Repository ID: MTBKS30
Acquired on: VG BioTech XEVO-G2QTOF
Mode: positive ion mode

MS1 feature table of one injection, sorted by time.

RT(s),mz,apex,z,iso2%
449,223.098,3.8e2,-,-
449,223.094,4.0e2,-,-
450,184.984,4.2e2,-,-
452,163.040,3.7e2,-,-
452,111.521,3.6e2,-,-
453,158.005,4.0e2,-,-
454,158.002,4.0e2,-,-
455,184.985,5.8e2,-,-
456,163.038,4.6e2,-,-
456,90.507,4.0e2,-,-
456,158.001,5.2e2,-,-
457,158.958,4.8e2,-,-
459,158.002,3.9e2,-,-
460,139.987,4.8e2,1,-
460,139.989,3.6e2,-,-
461,163.041,4.4e2,-,-
461,184.984,4.9e2,-,-
462,158.003,4.2e2,-,-
462,163.037,3.5e2,-,-
462,173.171,4.4e2,-,-
463,494.183,4.2e2,-,-
463,305.571,3.5e2,-,-
463,326.086,6.0e2,-,-
463,528.222,7.7e2,-,-
463,549.152,7.4e2,1,-
463,552.225,3.5e2,-,-
463,173.168,4.0e2,-,-
464,1021.372,5.0e2,-,-
464,139.987,3.7e2,-,-
464,304.574,6.2e2,-,-
464,324.090,3.6e2,-,-
464,326.081,4.6e2,-,-
464,325.586,4.4e2,-,-
465,90.506,4.1e2,-,-
465,184.987,4.9e2,-,-
465,325.592,4.3e2,-,-
465,304.576,5.2e2,-,-
466,172.171,4.6e2,-,-
466,158.003,4.2e2,-,-
467,158.962,5.3e2,-,-
469,251.202,3.8e2,-,-
471,110.019,3.6e2,-,-
472,139.990,3.8e2,-,-
472,163.038,4.3e2,-,-
473,158.962,5.1e2,-,-
474,139.988,5.9e2,-,-
474,90.507,5.0e2,-,-
475,184.986,6.6e2,-,-
475,111.522,4.4e2,-,-
476,281.248,3.5e2,-,-
476,184.987,4.9e2,-,-
476,110.020,4.4e2,-,-
478,163.038,5.0e2,-,-
479,139.988,5.0e2,-,-
479,111.521,4.6e2,-,-
480,110.019,3.5e2,-,-
482,158.961,6.5e2,-,-
482,281.249,3.8e2,-,-
483,90.506,4.9e2,-,-
483,139.985,4.1e2,-,-
483,158.961,5.7e2,-,-
484,163.039,3.6e2,-,-
484,110.019,3.6e2,-,-
484,158.002,3.6e2,-,-
485,158.960,3.9e2,-,-
485,186.983,4.6e2,-,-
488,129.127,6.6e2,1,-
488,111.521,4.8e2,-,-
488,163.038,3.9e2,-,-
489,158.961,5.1e2,-,-
490,387.191,3.6e2,-,-
490,158.958,4.1e2,-,-
490,184.985,6.4e2,-,-
492,184.989,4.4e2,-,-
493,90.507,4.1e2,-,-
493,158.961,5.0e2,-,-
494,139.988,4.6e2,-,-
494,90.508,4.2e2,-,-
495,90.504,4.4e2,-,-
495,163.039,4.2e2,-,-
495,139.985,4.2e2,-,-
496,110.018,3.7e2,-,-
496,281.248,3.5e2,-,-
497,281.244,3.9e2,-,-
497,139.990,4.5e2,-,-
498,184.988,5.3e2,-,-
498,139.989,5.2e2,-,-
498,199.170,4.8e2,-,-
498,111.116,6.4e2,-,-
501,335.258,3.5e2,-,-
501,184.986,6.8e2,-,-
501,111.118,3.6e2,-,-
502,111.120,3.8e2,-,-
503,158.958,3.6e2,-,-
503,184.987,6.3e2,-,-
503,158.961,4.8e2,-,-
504,163.038,4.6e2,-,-
504,335.261,3.9e2,-,-
505,184.986,7.2e2,-,-
506,139.988,6.0e2,-,-
506,335.254,4.5e2,-,-
506,163.039,3.9e2,-,-
507,90.506,6.1e2,-,-
508,279.227,3.6e2,-,-
509,158.963,4.0e2,-,-
509,186.983,4.8e2,-,-
509,279.231,4.7e2,-,-
509,112.519,3.6e2,-,-
509,184.986,6.6e2,-,-
510,111.521,5.2e2,-,-
512,111.523,5.0e2,-,-
513,184.989,4.1e2,-,-
513,163.038,4.1e2,-,-
513,279.230,3.6e2,-,-
514,335.257,3.7e2,-,-
514,111.521,7.2e2,-,-
515,90.506,5.3e2,-,-
516,163.039,4.0e2,-,-
516,158.961,4.5e2,-,-
517,335.262,3.9e2,-,-
519,279.233,5.0e2,-,-
520,158.961,3.7e2,-,-
520,163.040,3.8e2,-,-
520,139.990,4.1e2,-,-
521,186.982,3.6e2,-,-
523,90.506,6.1e2,-,-
524,184.986,7.4e2,1,-
525,186.984,4.0e2,-,-
525,186.981,4.2e2,-,-
526,158.959,3.5e2,-,-
527,163.037,4.2e2,-,-
527,184.985,7.8e2,-,-
528,163.040,4.1e2,-,-
530,279.229,3.8e2,-,-
531,112.518,3.6e2,-,-
532,184.984,6.7e2,-,-
533,113.016,4.0e2,-,-
535,158.960,4.4e2,-,-
538,279.235,3.7e2,-,-
538,186.983,4.1e2,-,-
538,163.038,5.1e2,-,-
540,139.990,4.8e2,-,-
541,186.980,4.1e2,-,-
542,186.982,3.5e2,-,-
543,139.988,7.0e2,-,-
544,111.521,6.5e2,-,-
545,284.333,7.1e2,-,-
545,186.982,3.6e2,-,-
546,112.519,4.0e2,-,-
547,184.986,9.5e2,-,-
548,139.986,4.3e2,-,-
548,163.038,4.8e2,-,-
549,139.987,6.0e2,-,-
549,158.961,3.7e2,-,-
550,113.017,3.8e2,-,-
551,149.932,3.5e2,-,-
554,186.982,4.3e2,-,-
555,90.508,5.8e2,-,-
555,163.041,4.2e2,-,-
555,186.979,4.9e2,-,-
556,141.983,4.4e2,-,-
556,163.038,5.0e2,-,-
557,111.521,5.3e2,-,-
557,91.503,3.6e2,-,-
557,90.509,4.0e2,-,-
558,90.508,5.3e2,-,-
558,113.016,4.8e2,-,-
558,139.990,6.1e2,-,-
558,163.037,3.6e2,-,-
559,141.983,4.1e2,-,-
559,279.232,3.8e2,-,-
559,326.376,3.8e2,-,-
561,311.258,7.3e2,-,-
562,279.233,3.7e2,-,-
567,311.252,3.9e2,-,-
568,111.521,6.5e2,-,-
568,90.509,3.7e2,-,-
568,311.261,5.2e2,-,-
568,184.987,6.5e2,-,-
569,139.983,3.9e2,-,-
570,311.255,5.1e2,-,-
571,186.981,5.0e2,-,-
573,112.519,4.7e2,-,-
574,311.259,5.6e2,-,-
574,255.232,4.1e2,-,-
575,186.981,4.2e2,-,-
576,139.987,8.3e2,-,-
576,354.410,9.1e2,1,-
576,311.258,4.5e2,-,-
577,113.017,4.5e2,-,-
578,311.261,3.8e2,-,-
579,90.506,6.8e2,-,-
579,111.520,6.0e2,-,-
579,140.995,3.8e2,-,-
580,354.405,4.9e2,-,-
580,311.262,4.7e2,-,-
581,354.413,4.8e2,1,-
582,223.988,4.4e2,-,-
582,311.257,3.7e2,-,-
583,163.038,3.8e2,-,-
583,186.979,4.6e2,-,-
585,112.519,4.5e2,-,-
585,186.981,4.0e2,-,-
586,111.521,6.2e2,-,-
586,90.505,5.7e2,-,-
587,90.506,7.0e2,-,-
588,113.017,5.7e2,-,-
588,279.234,4.2e2,-,-
589,255.235,5.1e2,-,-
589,255.231,3.8e2,-,-
590,141.983,3.9e2,-,-
591,496.343,4.2e2,-,-
592,186.982,4.7e2,-,-
592,112.519,5.0e2,-,-
593,91.505,4.0e2,-,-
596,255.234,3.6e2,-,-
596,163.036,3.6e2,-,-
597,255.230,3.7e2,-,-
598,91.503,4.3e2,-,-
598,111.521,7.1e2,-,-
600,186.982,3.9e2,-,-
601,90.509,3.9e2,-,-
603,223.988,4.2e2,-,-
604,113.019,3.7e2,-,-
605,163.039,3.5e2,-,-
605,113.017,5.3e2,-,-
606,140.995,4.2e2,-,-
606,184.983,8.6e2,1,-
606,91.503,3.6e2,-,-
606,141.983,3.5e2,-,-
607,112.523,3.7e2,-,-
607,283.263,3.9e2,-,-
607,112.518,4.0e2,-,-
607,91.501,3.9e2,-,-
608,94.045,3.7e2,-,-
608,90.506,8.2e2,-,-
609,131.533,3.6e2,-,-
609,112.521,3.7e2,-,-
611,112.518,5.0e2,-,-
611,283.264,5.1e2,-,-
612,139.989,6.1e2,-,-
612,223.987,6.0e2,-,-
613,283.263,8.5e2,-,-
614,91.502,3.9e2,-,-
614,283.257,3.9e2,-,-
615,223.990,4.0e2,-,-
615,283.277,3.7e2,-,-
615,141.984,3.9e2,-,-
616,223.986,4.1e2,-,-
616,113.017,4.4e2,-,-
617,186.980,3.5e2,-,-
618,131.533,3.7e2,-,-
618,182.960,3.6e2,-,-
618,112.518,5.2e2,-,-
618,223.989,5.7e2,1,-
619,186.982,4.9e2,-,-
620,163.039,5.3e2,-,-
620,223.989,6.5e2,-,-
620,283.264,9.6e2,-,-
621,223.985,3.7e2,-,-
623,223.989,5.7e2,-,-
623,112.519,4.8e2,-,-
625,186.981,4.8e2,-,-
626,284.915,3.8e2,-,-
626,283.260,5.5e2,-,-
627,283.271,6.1e2,-,-
627,255.213,3.7e2,-,-
627,173.131,5.2e2,-,-
628,255.210,6.5e2,-,-
628,173.134,6.3e2,-,-
629,255.207,5.1e2,-,-
630,173.131,3.6e2,-,-
630,141.983,4.5e2,-,-
630,91.504,4.0e2,-,-
630,301.217,4.7e2,-,-
630,255.211,5.3e2,-,-
631,113.016,5.4e2,-,-
631,186.979,4.2e2,-,-
631,223.988,5.1e2,-,-
632,182.962,3.6e2,-,-
632,283.263,8.2e2,-,-
632,186.983,4.8e2,-,-
634,186.981,3.7e2,-,-
634,163.039,4.6e2,-,-
635,199.168,5.1e2,-,-
635,223.988,5.4e2,-,-
635,111.117,4.6e2,-,-
636,223.990,4.4e2,-,-
636,283.260,5.6e2,-,-
636,199.171,3.8e2,-,-
637,186.983,4.2e2,-,-
638,283.263,8.4e2,-,-
639,131.533,3.7e2,-,-
640,186.981,4.4e2,-,-
640,223.988,5.3e2,-,-
640,190.958,3.6e2,-,-
641,186.978,4.0e2,-,-
641,284.909,3.5e2,-,-
641,223.989,3.9e2,-,-
642,90.506,8.3e2,-,-
642,141.983,4.6e2,-,-
642,284.913,3.7e2,-,-
644,139.988,8.8e2,-,-
644,112.519,5.0e2,-,-
644,186.980,5.3e2,-,-
644,267.272,3.8e2,-,-
644,111.521,7.7e2,-,-
644,113.016,4.2e2,-,-
645,284.910,4.4e2,-,-
645,267.266,3.7e2,-,-
647,184.987,4.7e2,-,-
649,267.271,9.4e2,-,-
650,279.232,3.7e2,-,-
650,281.244,3.6e2,-,-
650,188.958,4.0e2,-,-
651,255.231,6.6e2,1,-
651,336.326,4.3e2,-,-
651,265.250,3.8e2,-,-
652,297.243,4.5e2,-,-
652,263.236,8.1e2,-,-
652,591.392,4.1e2,-,-
652,503.335,4.2e2,-,-
652,245.226,3.9e2,-,-
652,571.599,3.9e2,-,-
652,224.164,5.2e2,-,-
652,249.254,4.3e2,-,-
652,223.991,4.2e2,-,-
652,112.019,7.0e2,-,-
652,570.600,7.4e2,-,-
652,635.409,4.3e2,-,-
653,190.958,1.1e3,-,-
653,255.233,8.1e2,-,-
653,299.257,3.5e2,-,-
653,547.359,3.5e2,-,-
653,297.244,6.1e2,-,-
653,227.201,4.5e2,-,-
653,459.307,4.1e2,-,-
654,465.384,4.2e2,-,-
654,599.628,9.9e2,1,-
654,526.434,5.2e2,-,-
654,265.252,4.6e2,1,-
654,284.266,7.7e2,-,-
654,466.406,5.0e2,-,-
654,482.407,6.4e2,-,-
654,153.133,3.8e2,-,-
654,249.257,7.6e2,-,-
654,465.371,3.9e2,-,-
654,421.351,7.5e2,-,-
654,438.372,3.8e2,-,-
654,702.540,3.6e2,1,-
656,635.417,4.8e2,-,-
656,570.452,4.2e2,-,-
656,482.399,4.0e2,-,-
656,373.258,3.9e2,-,-
656,153.127,6.5e2,-,-
656,591.382,5.9e2,-,-
656,327.254,4.9e2,-,-
656,422.386,5.5e2,-,-
656,435.285,3.8e2,-,-
656,570.596,3.6e2,-,-
656,627.662,1.1e3,1,-
656,381.245,4.7e2,-,-
656,526.427,4.4e2,-,-
656,223.988,4.1e2,-,-
656,411.213,4.1e2,-,-
656,299.259,3.6e2,-,-
656,317.210,6.3e2,-,-
656,352.322,1.1e3,-,-
656,599.403,9.5e2,-,-
656,315.195,3.9e2,-,-
657,297.240,5.8e2,-,-
657,599.628,4.3e2,-,-
657,422.380,4.0e2,-,-
657,614.487,3.9e2,-,-
657,633.415,5.5e2,-,-
657,381.237,4.6e2,-,-
657,241.216,3.5e2,-,-
657,383.258,4.1e2,-,-
657,167.105,3.7e2,-,-
657,291.196,3.6e2,-,-
657,373.261,3.6e2,-,-
657,616.410,9.5e2,-,-
657,570.459,6.2e2,-,-
657,459.305,5.9e2,-,-
657,382.248,4.4e2,-,-
657,235.135,3.7e2,-,-
657,615.404,8.4e2,-,-
657,617.427,7.5e2,-,-
657,600.411,5.4e2,-,-
657,526.435,6.6e2,-,-
657,317.207,4.5e2,-,-
657,167.109,4.0e2,-,-
658,224.164,1.1e3,-,-
658,268.275,8.1e2,-,-
658,482.407,7.6e2,-,-
658,381.242,5.6e2,-,-
658,547.360,5.5e2,-,-
658,635.410,4.2e2,-,-
658,459.310,6.6e2,-,-
658,435.282,3.8e2,-,-
